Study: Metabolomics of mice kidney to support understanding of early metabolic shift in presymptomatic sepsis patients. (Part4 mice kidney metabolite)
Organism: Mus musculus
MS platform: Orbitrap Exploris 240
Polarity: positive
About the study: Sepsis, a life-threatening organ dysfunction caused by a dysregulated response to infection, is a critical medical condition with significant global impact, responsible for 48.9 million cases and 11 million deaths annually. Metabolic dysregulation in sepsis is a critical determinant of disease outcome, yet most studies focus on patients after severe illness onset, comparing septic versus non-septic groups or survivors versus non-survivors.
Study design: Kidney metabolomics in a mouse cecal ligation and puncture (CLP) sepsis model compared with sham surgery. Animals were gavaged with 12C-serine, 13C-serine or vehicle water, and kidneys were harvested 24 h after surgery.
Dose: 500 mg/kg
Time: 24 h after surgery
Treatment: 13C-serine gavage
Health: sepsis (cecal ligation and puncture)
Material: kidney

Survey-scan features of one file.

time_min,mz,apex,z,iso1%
7.08,723.400,2.0e5,-,-
7.08,865.678,1.9e5,-,-
7.08,856.789,1.7e5,-,-
7.08,165.091,1.6e5,-,-
7.09,846.066,1.2e6,-,-
7.09,846.167,1.1e6,-,-
7.09,769.153,1.0e6,-,-
7.09,769.334,1.0e6,-,-
7.09,489.315,9.5e5,2,38
7.09,769.062,8.2e5,-,-
7.09,846.267,7.0e5,-,-
7.09,705.140,6.0e5,-,-
7.09,769.608,5.9e5,-,-
7.09,939.850,4.8e5,-,-
7.09,616.388,4.3e5,3,114
7.09,865.478,4.2e5,-,-
7.09,756.422,4.1e5,2,85
7.09,358.271,4.0e5,-,-
7.09,856.453,3.2e5,-,-
7.09,694.640,3.1e5,-,-
7.09,940.185,2.8e5,-,-
7.09,504.616,2.7e5,-,-
7.09,704.975,2.3e5,-,-
7.09,694.891,2.3e5,-,-
7.09,771.335,2.1e5,-,-
7.09,380.252,1.4e5,-,-
7.11,86.096,1.5e6,-,-
7.11,825.213,1.1e6,-,-
7.11,824.963,1.1e6,-,-
7.11,511.328,1.0e6,2,52
7.11,845.966,9.4e5,-,-
7.11,769.244,9.1e5,-,-
7.11,769.426,8.7e5,1,69
7.11,88.021,7.6e5,-,-
7.11,845.866,7.1e5,2,108
7.11,449.276,6.8e5,1,26
7.11,708.933,6.6e5,-,-
7.11,442.249,6.1e5,-,-
7.11,705.225,5.9e5,-,-
7.11,837.975,5.9e5,-,-
7.11,827.434,5.1e5,-,-
7.11,768.971,5.0e5,-,-
7.11,471.258,4.9e5,-,-
7.11,812.942,4.8e5,2,100
7.11,771.445,4.8e5,2,110
7.11,656.172,4.4e5,-,-
7.11,846.468,4.0e5,1,60
7.11,939.963,3.7e5,-,-
7.11,227.175,3.1e5,-,-
7.11,837.471,2.5e5,-,-
7.11,939.738,2.5e5,3,118
7.11,784.936,2.2e5,-,-
7.11,845.667,2.1e5,-,-
7.12,670.381,7.0e5,-,-
7.12,769.518,6.6e5,-,-
7.12,837.722,5.3e5,-,-
7.12,748.384,5.0e5,-,-
7.12,825.713,4.9e5,-,-
7.12,819.963,4.2e5,-,-
7.12,544.317,4.2e5,-,-
7.12,820.213,3.2e5,-,-
7.12,227.128,2.2e5,-,-
7.12,427.114,1.7e5,-,-
7.13,297.158,9.7e5,-,-
7.13,533.341,9.3e5,2,43
7.13,539.378,6.6e5,-,-
7.13,698.908,4.9e5,-,-
7.13,745.410,3.4e5,-,-
7.13,184.133,2.5e5,-,-
7.14,821.459,1.2e6,2,99
7.14,821.709,1.2e6,-,-
7.14,745.744,8.4e5,-,-
7.14,821.208,7.1e5,1,61
7.14,745.579,6.9e5,3,98
7.14,894.894,6.3e5,-,-
7.14,219.138,5.7e5,-,-
7.14,746.078,4.9e5,-,-
7.14,895.092,4.5e5,-,-
7.14,301.162,4.5e5,-,-
7.14,894.692,4.4e5,-,-
7.14,894.491,4.2e5,-,-
7.14,673.384,2.3e5,-,-
7.14,639.357,2.1e5,-,-
7.14,835.442,1.4e5,-,-
7.15,229.227,9.0e5,-,-
7.15,555.354,8.6e5,2,54
7.15,807.203,6.3e5,-,-
7.15,807.455,5.9e5,-,-
7.15,335.134,5.7e5,-,-
7.15,740.555,4.8e5,-,-
7.15,366.176,4.8e5,-,-
7.15,863.814,4.2e5,-,-
7.15,373.090,4.1e5,-,-
7.15,229.143,4.1e5,-,-
7.15,764.634,3.9e5,3,157
7.15,806.953,3.6e5,-,-
7.15,429.308,2.3e5,-,-
7.15,269.136,2.3e5,-,-
7.15,128.107,2.1e5,-,-
7.15,209.115,2.1e5,-,-
